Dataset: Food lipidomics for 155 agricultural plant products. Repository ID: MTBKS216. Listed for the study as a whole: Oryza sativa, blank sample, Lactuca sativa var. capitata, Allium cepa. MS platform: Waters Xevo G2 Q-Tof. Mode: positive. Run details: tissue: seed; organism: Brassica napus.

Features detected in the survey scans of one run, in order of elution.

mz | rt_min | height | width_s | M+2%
205.0846 | 1.09 | 3.4e2 | 2 | -
294.2137 | 1.10 | 5.0e2 | 2 | -
238.1443 | 1.10 | 5.6e2 | 4 | -
198.1608 | 1.10 | 3.3e2 | 2 | -
222.1211 | 1.11 | 3.6e2 | 3 | -
163.0763 | 1.11 | 4.9e2 | 4 | -
237.1648 | 1.11 | 3.5e2 | 2 | -
278.1810 | 1.11 | 3.3e2 | 2 | -
275.2546 | 1.12 | 3.6e2 | 1 | -
237.1704 | 1.12 | 3.2e2 | 2 | -
207.1555 | 1.13 | 3.7e2 | 2 | -
238.1390 | 1.14 | 5.3e2 | 2 | -
163.1331 | 1.14 | 5.0e2 | 3 | -
215.0299 | 1.14 | 4.0e2 | 2 | -
277.1790 | 1.15 | 1.3e3 | 6 | -
228.1955 | 1.15 | 1.2e3 | 12 | -
295.2194 | 1.15 | 6.3e2 | 1 | -
149.0222 | 1.16 | 9.1e2 | 5 | -
199.1674 | 1.16 | 3.6e2 | 3 | -
117.0923 | 1.16 | 3.9e2 | 3 | -
309.2213 | 1.17 | 4.7e2 | 1 | -
316.3215 | 1.17 | 3.3e2 | 7 | -
197.0040 | 1.17 | 3.7e2 | 3 | -
105.9587 | 1.18 | 4.4e2 | 3 | -
199.1641 | 1.18 | 4.1e2 | 1 | -
139.0452 | 1.18 | 3.7e2 | 3 | -
138.0759 | 1.18 | 3.6e2 | 2 | -
293.1992 | 1.19 | 3.5e2 | 2 | -
418.2395 | 1.20 | 3.7e2 | 3 | -
277.2159 | 1.20 | 3.4e2 | 3 | -
151.0919 | 1.20 | 9.4e2 | 1 | -
199.1687 | 1.22 | 6.0e2 | 1 | -
147.9815 | 1.22 | 7.2e2 | 2 | -
237.1725 | 1.22 | 3.7e2 | 3 | -
269.2456 | 1.23 | 7.2e2 | 4 | -
251.1966 | 1.23 | 3.3e2 | 5 | -
202.2083 | 1.24 | 3.9e2 | 6 | -
145.9848 | 1.25 | 6.5e2 | 4 | -
399.3898 | 1.26 | 7.2e2 | 6 | -
309.2269 | 1.28 | 3.8e2 | 8 | -
211.1075 | 1.29 | 1.5e3 | 2 | -
207.1490 | 1.29 | 4.0e2 | 4 | -
268.1775 | 1.29 | 4.9e2 | 4 | -
316.2905 | 1.29 | 4.8e2 | 5 | -
111.0925 | 1.29 | 3.5e2 | 10 | -
237.1693 | 1.30 | 7.0e2 | 4 | -
200.1723 | 1.30 | 6.7e2 | 6 | -
199.1679 | 1.31 | 7.1e2 | 9 | -
301.1381 | 1.32 | 4.4e2 | 3 | -
504.3168 | 1.32 | 4.2e2 | 3 | -
209.0809 | 1.33 | 3.7e2 | 4 | -
155.9771 | 1.33 | 3.5e2 | 3 | -
391.2808 | 1.33 | 1.5e3 | 2 | -
119.0888 | 1.33 | 6.1e2 | 2 | -
105.9537 | 1.34 | 7.4e2 | 2 | -
418.2424 | 1.35 | 5.4e2 | 2 | -
150.0225 | 1.35 | 4.6e2 | 2 | -
209.0772 | 1.35 | 3.3e2 | 4 | -
172.1506 | 1.36 | 4.2e2 | 2 | -
164.9572 | 1.36 | 3.6e2 | 1 | -
228.1949 | 1.36 | 1.6e3 | 2 | -
193.1445 | 1.36 | 6.6e2 | 2 | -
267.1424 | 1.36 | 3.9e2 | 3 | -
139.0400 | 1.36 | 5.0e2 | 2 | -
139.0474 | 1.36 | 4.3e2 | 2 | -
518.3218 | 1.37 | 1.7e3 | 5 | 7
226.1811 | 1.37 | 6.4e2 | 4 | -
119.0900 | 1.37 | 8.1e2 | 1 | -
282.2220 | 1.37 | 3.5e2 | 2 | -
391.2797 | 1.38 | 7.9e2 | 3 | -
151.0970 | 1.38 | 5.0e2 | 1 | -
145.9842 | 1.38 | 3.8e2 | 3 | -
187.1282 | 1.38 | 3.3e2 | 2 | -
205.0836 | 1.39 | 6.6e2 | 2 | -
237.1847 | 1.39 | 3.5e2 | 2 | -
121.1233 | 1.40 | 4.7e2 | 2 | -
157.1334 | 1.40 | 4.6e2 | 2 | -
219.1746 | 1.40 | 3.7e2 | 2 | -
139.0485 | 1.41 | 4.8e2 | 2 | -
190.9576 | 1.41 | 1.8e3 | 14 | -
228.1960 | 1.41 | 1.4e3 | 5 | -
114.0896 | 1.41 | 7.6e2 | 1 | -
193.1473 | 1.41 | 5.0e2 | 3 | -
151.0960 | 1.41 | 4.9e2 | 3 | -
171.1445 | 1.42 | 1.6e3 | 2 | -
227.1977 | 1.42 | 6.0e2 | 1 | -
195.1238 | 1.42 | 5.0e2 | 2 | -
418.2469 | 1.42 | 3.4e2 | 1 | -
295.2250 | 1.42 | 8.5e2 | 2 | -
107.0709 | 1.42 | 3.7e2 | 7 | -
166.9603 | 1.42 | 3.9e2 | 3 | -
129.1025 | 1.43 | 1.3e3 | 6 | -
207.1614 | 1.43 | 8.4e2 | 2 | -
237.1886 | 1.43 | 4.1e2 | 2 | -
117.0864 | 1.43 | 3.8e2 | 2 | -
171.1488 | 1.44 | 1.8e3 | 7 | -
103.9605 | 1.44 | 1.2e3 | 2 | -
139.0439 | 1.44 | 5.5e2 | 4 | -
237.1709 | 1.44 | 3.6e2 | 3 | -
518.3234 | 1.44 | 4.5e2 | 2 | -
169.1213 | 1.44 | 3.6e2 | 2 | -
198.0947 | 1.45 | 7.1e2 | 1 | -
156.1119 | 1.45 | 3.6e2 | 2 | -
199.1656 | 1.45 | 5.9e2 | 2 | -
267.1398 | 1.45 | 3.8e2 | 3 | -
570.4551 | 1.45 | 3.9e2 | 2 | -
196.9999 | 1.45 | 3.5e2 | 3 | -
318.2996 | 1.46 | 5.0e2 | 3 | -
346.2777 | 1.46 | 4.0e2 | 2 | -
418.2407 | 1.46 | 3.7e2 | 3 | -
103.1112 | 1.46 | 3.5e2 | 5 | -
420.3278 | 1.46 | 5.1e2 | 1 | -
247.2296 | 1.46 | 5.0e2 | 4 | -
279.2351 | 1.46 | 4.6e2 | 2 | -
139.0504 | 1.47 | 4.1e2 | 2 | -
247.2259 | 1.47 | 4.1e2 | 3 | -
305.2546 | 1.47 | 8.4e2 | 1 | -
151.0943 | 1.47 | 7.7e2 | 2 | -
195.1202 | 1.47 | 4.3e2 | 2 | -
156.1159 | 1.47 | 3.8e2 | 4 | -
193.1359 | 1.47 | 3.6e2 | 6 | -
261.2416 | 1.48 | 9.0e2 | 5 | -
279.2302 | 1.48 | 7.5e2 | 5 | -
139.0415 | 1.48 | 4.5e2 | 2 | -
234.0491 | 1.49 | 7.6e2 | 1 | -
391.2797 | 1.49 | 7.2e2 | 6 | -
207.1568 | 1.49 | 4.6e2 | 2 | -
163.1325 | 1.49 | 4.1e2 | 5 | -
279.1586 | 1.50 | 1.3e3 | 4 | -
261.2358 | 1.50 | 1.1e3 | 2 | -
151.0972 | 1.50 | 5.4e2 | 2 | -
193.1439 | 1.50 | 8.6e2 | 2 | -
267.1406 | 1.51 | 5.1e2 | 3 | -
275.2559 | 1.51 | 4.2e2 | 6 | -
103.1121 | 1.51 | 3.7e2 | 2 | -
105.9562 | 1.51 | 3.4e2 | 5 | -
295.2266 | 1.52 | 1.7e3 | 6 | -
151.0964 | 1.52 | 4.7e2 | 4 | -
418.2374 | 1.52 | 3.3e2 | 9 | -
119.0948 | 1.52 | 3.4e2 | 2 | -
251.1878 | 1.53 | 7.9e2 | 2 | -
199.1707 | 1.54 | 1.1e3 | 3 | -
521.3465 | 1.54 | 3.4e2 | 2 | -
193.1398 | 1.54 | 4.7e2 | 2 | -
620.3550 | 1.55 | 7.9e2 | 2 | -
166.9569 | 1.55 | 5.0e2 | 2 | -
139.0463 | 1.55 | 7.8e2 | 2 | -
105.9531 | 1.55 | 4.2e2 | 3 | -
267.1454 | 1.56 | 3.9e2 | 4 | -
121.1239 | 1.56 | 3.4e2 | 3 | -
520.3337 | 1.57 | 1.6e3 | 4 | -
139.0415 | 1.57 | 4.7e2 | 5 | -
228.1954 | 1.58 | 1.2e3 | 8 | -
251.1889 | 1.58 | 8.4e2 | 2 | -
171.1326 | 1.58 | 4.5e2 | 3 | -
105.9548 | 1.58 | 4.4e2 | 3 | -
258.1121 | 1.58 | 3.8e2 | 1 | -
179.0692 | 1.58 | 3.4e2 | 7 | -
193.1407 | 1.59 | 7.1e2 | 4 | -
145.9840 | 1.59 | 5.0e2 | 5 | -
702.5234 | 1.59 | 4.2e2 | 2 | -
227.2021 | 1.59 | 3.4e2 | 5 | -
504.3124 | 1.60 | 4.8e2 | 4 | -
570.4383 | 1.60 | 3.3e2 | 2 | -
295.2239 | 1.60 | 7.2e2 | 2 | -
280.2679 | 1.60 | 3.4e2 | 2 | -
504.3209 | 1.60 | 3.3e2 | 4 | -
117.0901 | 1.61 | 6.6e2 | 2 | -
114.0920 | 1.61 | 4.6e2 | 8 | -
119.0896 | 1.61 | 3.7e2 | 2 | -
255.2324 | 1.61 | 3.4e2 | 4 | -
175.0934 | 1.61 | 6.5e2 | 2 | -
271.2278 | 1.62 | 3.2e2 | 2 | -
163.1293 | 1.62 | 4.6e2 | 2 | -
482.4078 | 1.62 | 4.2e2 | 4 | -
205.0828 | 1.63 | 6.7e2 | 2 | -
119.0862 | 1.63 | 3.6e2 | 1 | -
295.2161 | 1.63 | 3.5e2 | 1 | -
304.3003 | 1.63 | 4.2e2 | 2 | -
267.1418 | 1.63 | 3.4e2 | 2 | -
267.1480 | 1.64 | 3.4e2 | 5 | -
117.0862 | 1.64 | 4.7e2 | 2 | -
526.4200 | 1.64 | 4.7e2 | 2 | -
114.0930 | 1.65 | 3.5e2 | 2 | -
279.1592 | 1.65 | 9.8e2 | 7 | -
304.2958 | 1.65 | 3.7e2 | 4 | -
111.0940 | 1.65 | 3.6e2 | 2 | -
281.2470 | 1.65 | 3.5e2 | 4 | -
151.0959 | 1.65 | 3.3e2 | 5 | -
125.9299 | 1.66 | 5.1e2 | 2 | -
117.0928 | 1.66 | 4.0e2 | 2 | -
199.1624 | 1.66 | 1.1e3 | 2 | -
403.2322 | 1.66 | 7.7e2 | 4 | -
198.1560 | 1.66 | 4.2e2 | 2 | -
156.1074 | 1.66 | 4.2e2 | 1 | -
251.1829 | 1.67 | 1.4e3 | 2 | -
103.9544 | 1.67 | 6.9e2 | 5 | -
289.2342 | 1.67 | 4.9e2 | 1 | -
297.2335 | 1.67 | 3.4e2 | 3 | -
187.1279 | 1.67 | 3.4e2 | 2 | -
